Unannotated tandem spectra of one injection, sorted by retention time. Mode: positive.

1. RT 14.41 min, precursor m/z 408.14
393.2009 12
389.6657 44
379.1443 16
376.1748 100
375.1810 27
365.8877 17
357.7199 91
349.9442 16
348.9963 20
340.0447 28
324.1441 12
315.1040 24
310.1209 22
296.1656 33
265.7538 40
249.9546 52
191.1533 9

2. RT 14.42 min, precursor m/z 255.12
219.1909 6
205.0402 100
158.8759 3
149.0344 59
135.1655 8
109.0359 16
95.0864 12

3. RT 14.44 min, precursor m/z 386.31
376.9966 7
373.1876 5
372.1427 3
371.0925 5
370.1530 100
368.1113 23
358.0614 6
355.9205 4
354.1542 44
349.9014 3
342.0530 3
280.0331 15
265.9608 3
260.2590 2
227.0820 5
205.0697 36
190.1653 3
188.0330 64
172.9908 2
170.0768 11
156.2030 3
124.0671 9

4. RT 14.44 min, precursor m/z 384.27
369.2547 3
367.4352 3
366.2818 3
363.0997 4
356.2298 5
328.0066 31
301.8885 3
266.2087 4
257.0370 5
247.1337 2
243.1799 5
230.9629 13
214.8812 7
204.9998 3
188.1452 45
180.0128 3
137.9546 100
135.0318 5

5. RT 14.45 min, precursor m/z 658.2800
640.2897 21
639.5176 33
629.4203 27
627.6508 13
626.7051 7
625.8990 59
613.3186 21
606.9384 7
599.0391 23
593.5117 9
578.2950 20
559.8456 11
555.4373 100
554.7720 89
552.0671 11
549.1660 43
541.4517 8
521.3635 7
503.0684 14
493.7171 10
491.0799 25
480.7715 14
459.1648 69
422.5008 14
401.8494 8
386.9069 8
381.3350 14
204.9376 13

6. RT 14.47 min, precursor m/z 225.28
207.8486 7
206.9375 78
185.8133 5
183.1182 100
181.1322 27
171.0962 4
165.1125 48
161.1410 25
150.8861 12
146.9980 9
140.9089 8
100.0715 3
90.9805 6

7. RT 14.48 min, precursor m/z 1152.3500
1133.4143 16
1120.3518 6
1087.5785 100
1086.7899 45
1085.2587 21
1071.3768 12
1070.0999 23
1063.7596 10
1055.2894 12
951.3322 8

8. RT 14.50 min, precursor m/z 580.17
377.0471 2
376.0137 17
375.0272 18
373.8518 8
354.1444 5
353.0242 99
351.9785 100
350.9593 42
336.1828 9
335.2030 16
334.0515 8
227.8686 2
226.8228 3
206.1455 6
205.0433 12
203.9749 13

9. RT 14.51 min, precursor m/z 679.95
661.6068 21
660.7637 17
658.5516 21
648.4604 100
643.2476 24
640.9415 40
622.4805 15
621.2391 51
620.4028 69
619.2440 58
615.3350 31
611.8224 15
610.5844 17
606.3737 64
597.2029 13
595.2018 30
580.1533 22
574.3265 40
558.4015 13
506.3444 51
502.3591 13
466.0986 17
420.5174 28
410.7631 17
362.1249 12
346.4305 15
287.3262 13
277.3240 13

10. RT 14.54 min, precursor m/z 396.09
386.1709 10
380.0093 7
379.0837 100
377.9463 10
377.1879 14
364.2000 11
363.1730 66
362.1998 20
350.7764 5
345.9430 4
307.1191 4
288.2209 4
282.1097 7
268.0103 6
253.9792 6
228.0452 7
226.8618 13
208.0727 14
207.0224 15
205.9499 15
198.9394 6
192.0900 5
191.1133 21
190.0554 41
189.0719 12
188.0506 13
170.9684 13
170.1485 50

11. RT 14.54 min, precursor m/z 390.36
372.1840 100
358.1067 18
353.7785 7
352.6594 6
340.1324 10
331.0949 8
318.2599 8
304.0410 6
290.1720 80
277.2391 14
258.8885 10
234.8948 9
224.1984 7
181.0808 6
179.0043 8
160.9897 9
160.0796 7
159.0882 7
157.1117 7
155.0931 6
153.1848 14
151.0766 81
148.9497 15
141.0287 15
136.9740 29
135.1057 81
123.0011 14
117.0180 8

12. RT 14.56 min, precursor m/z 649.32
632.7251 11
630.9490 17
618.7101 21
612.9724 45
602.6275 17
598.2051 11
589.4510 11
579.3328 16
573.5953 27
569.2824 11
550.9133 12
544.2100 11
543.2015 11
512.9371 15
488.1964 21
487.2434 28
449.0852 12
444.3679 44
427.1274 8
422.9429 10
411.1460 11
399.1838 20
373.4433 9
261.8602 100
260.8842 8
259.1779 23
241.0397 11
209.0746 19

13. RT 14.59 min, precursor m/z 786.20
753.3290 100
752.7277 26
559.0496 100
558.1329 11
373.8506 12
373.0356 3

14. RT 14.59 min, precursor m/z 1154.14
1135.4343 25
1110.2727 10
1109.1979 33
1090.3138 60
1089.1729 100
1028.4149 20
1013.2461 10
817.0668 6
777.5080 5
771.7225 6
769.3070 17
736.0192 42

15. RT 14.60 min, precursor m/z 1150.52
1133.6714 5
1131.8492 4
1107.6908 3
1106.1719 5
1105.2096 14
1089.0144 4
1087.7682 2
1086.9967 2
1086.2401 71
1085.2007 100
1084.4749 6
1083.2008 9
1066.8212 3
1063.3054 10
1061.0790 5
1044.5348 3
1038.4915 3
1018.2396 2
1017.4010 4
968.4381 3
957.1216 3
941.1895 3
858.1959 2
767.3073 4
749.2500 2
705.6804 2

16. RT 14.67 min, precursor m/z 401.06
386.0660 14
385.1985 28
384.2379 58
383.2455 27
382.3286 11
368.1157 96
362.7263 11
357.7424 3
344.9612 9
337.7147 9
321.2671 7
290.1206 11
283.2238 16
277.1922 2
262.1443 6
261.1629 5
245.9469 9
241.9074 13
240.7582 20
226.0110 5
212.7927 4
189.1589 6
188.1612 100
175.1160 8
170.1923 62
138.0387 14

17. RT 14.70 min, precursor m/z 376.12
359.2017 42
358.1930 100
357.3795 70
347.8802 20
344.1233 23
330.3055 2
320.6826 12
303.9232 11
287.1593 57
280.0853 7
279.2996 7
278.0021 7
275.1829 14
265.8159 15
262.9142 12
247.1371 17
232.0435 5
228.9928 12
227.8646 21
219.9964 16
219.1203 7
213.9478 8
197.8999 3
114.0411 3

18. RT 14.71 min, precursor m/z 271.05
259.2620 21
248.1967 69
246.7756 68
226.9107 100
212.9237 53
159.0826 43
143.1044 33

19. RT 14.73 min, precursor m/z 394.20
384.2931 9
377.3257 100
373.8136 3
362.2823 2
361.3054 63
360.6615 6
356.2299 2
291.1313 3
279.9993 3
226.8625 19
226.0843 3
205.9720 3
204.9065 36
199.0172 3
189.0667 7
188.0332 71
186.0363 3
173.1365 2
171.1214 5
170.0928 50
138.0767 9

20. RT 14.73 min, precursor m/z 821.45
790.3894 3
789.4015 13
776.6019 3
764.3024 7
763.3822 15
762.3728 4
750.4681 27
749.4252 100
748.6768 32
736.3171 5
716.5671 2
715.3193 9
708.3558 10
706.3004 5
705.3976 3
704.3733 5
699.4800 6
691.4260 9
690.3902 48
689.7776 6
581.2678 15
562.3563 3
561.2950 12
550.2770 4
549.4087 12
548.8077 4
503.2127 2
492.2108 2

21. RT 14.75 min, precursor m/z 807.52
776.6466 2
775.3405 15
764.3098 2
750.4215 27
749.3730 100
748.5262 16
735.4167 5
734.3690 4
723.3877 3
722.4810 4
708.3655 7
706.4397 6
702.3650 2
701.3588 10
691.3625 11
690.3252 51
686.4243 4
685.2788 8
581.2001 15
550.3027 4
549.3160 17
548.5074 5
547.3901 14
545.3307 2
480.3964 3
417.1617 2

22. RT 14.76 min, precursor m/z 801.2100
768.3064 100
767.5698 12
559.9711 50
559.0642 22
558.4200 5
374.7184 5
373.9333 5

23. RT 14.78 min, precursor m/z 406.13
388.3218 16
375.7955 10
373.3774 18
342.3286 65
337.1271 6
332.8784 63
309.1069 100
308.2832 62
306.1721 7
267.3343 14
249.2393 36
232.0775 54
169.2117 89
131.1002 14
124.0894 8

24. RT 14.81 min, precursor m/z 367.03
348.9581 13
338.8397 7
331.1148 46
325.1042 7
284.1987 11
267.2487 19
266.3053 57
249.2932 6
235.1091 9
234.1624 7
198.8680 4
197.9380 12
183.1258 15
181.0350 5
174.9195 6
170.1542 5
169.0949 32
164.9273 10
154.1503 4
152.0388 15
151.0047 100
143.1617 5
137.1212 15
136.0907 26
135.0306 99
118.0420 7
116.9968 13
106.9979 8

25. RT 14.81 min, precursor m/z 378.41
359.9705 23
346.3322 100
345.7212 27
334.2605 12
328.2632 31
276.1480 17
265.2470 42
260.0796 11
247.2397 33
221.1825 9
213.1276 37
207.1573 9
205.2017 25
191.2021 11
187.2120 11
173.2170 22
171.0239 29
164.9732 20
156.9470 19
150.9905 9
147.1391 9
140.0928 11
139.1131 25
137.1392 20
130.9989 29
129.0608 10
119.0744 10
117.1112 14

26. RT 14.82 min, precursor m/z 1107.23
1089.1550 73
1088.2946 66
1071.1703 13
1063.3055 100
1062.2783 88
1061.5500 15
1045.1323 11
1044.2247 25
1019.2139 35
1018.1868 18
994.1178 27
993.1899 29
976.0857 66
975.1414 28
974.3744 15
958.1864 6
956.9442 7
950.1051 12
932.2454 17
931.5551 15
888.0907 8
837.1482 10
836.0840 11
753.9329 14
738.2264 13
737.0992 32
719.1121 21
652.0281 7

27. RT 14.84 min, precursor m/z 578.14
373.9437 21
351.0392 100
350.4273 19
334.2117 13
227.0386 2
204.0667 13

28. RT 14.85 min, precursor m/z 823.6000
791.6300 3
790.4479 11
765.3839 4
764.4465 5
752.4210 6
751.4066 31
750.4017 100
749.5593 32
748.6858 6
737.3947 4
717.3571 3
716.3533 7
710.3641 3
709.2651 8
708.4039 2
707.4386 5
700.4391 5
692.4672 15
691.4318 44
690.5649 17
583.3422 2
582.3650 7
581.3369 4
562.4762 8
561.5673 7
551.2700 3
550.2301 10
549.4290 5

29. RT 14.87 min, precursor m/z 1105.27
1087.2229 67
1086.5790 19
1077.0175 10
1069.4506 7
1061.2535 100
1060.6514 23
1043.2966 20
1017.1851 49
998.9719 5
992.1786 23
973.9980 67
955.7834 6
948.1040 6
930.0074 23
885.9695 11
841.8818 3
835.2897 10
834.6436 4
752.1260 10
751.5240 6
737.1503 35
719.4119 10
718.7872 5
691.1483 4
675.1772 5
650.9594 8
572.3362 4
459.1249 8

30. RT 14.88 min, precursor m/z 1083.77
1066.5565 35
1065.6056 11
1064.9681 78
1039.1675 24
1038.0045 36
1020.6764 25
1012.8153 19
1007.3451 49
983.2217 12
970.2611 15
915.4550 30
879.2686 13
875.6122 40
859.1177 11
856.4495 15
822.2034 17
786.6715 33
775.1134 28
728.3839 7
717.4012 21
676.3733 6
674.7155 11
673.4893 100
578.1189 8
528.1805 14
419.1519 13
406.0979 12
355.9413 12

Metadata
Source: Hyalidium penicilliforme
Acquired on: LTQ Advantage Max spectrometer
Study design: Cyanobacterial strains identified as Hyalidium penicilliforme were profiled by mass spectrometry, apparently for molecular networking.
This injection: method: LTQ Advantage Max
Project: Cyanobacteria, Hyalidium penicilliforme
Accession: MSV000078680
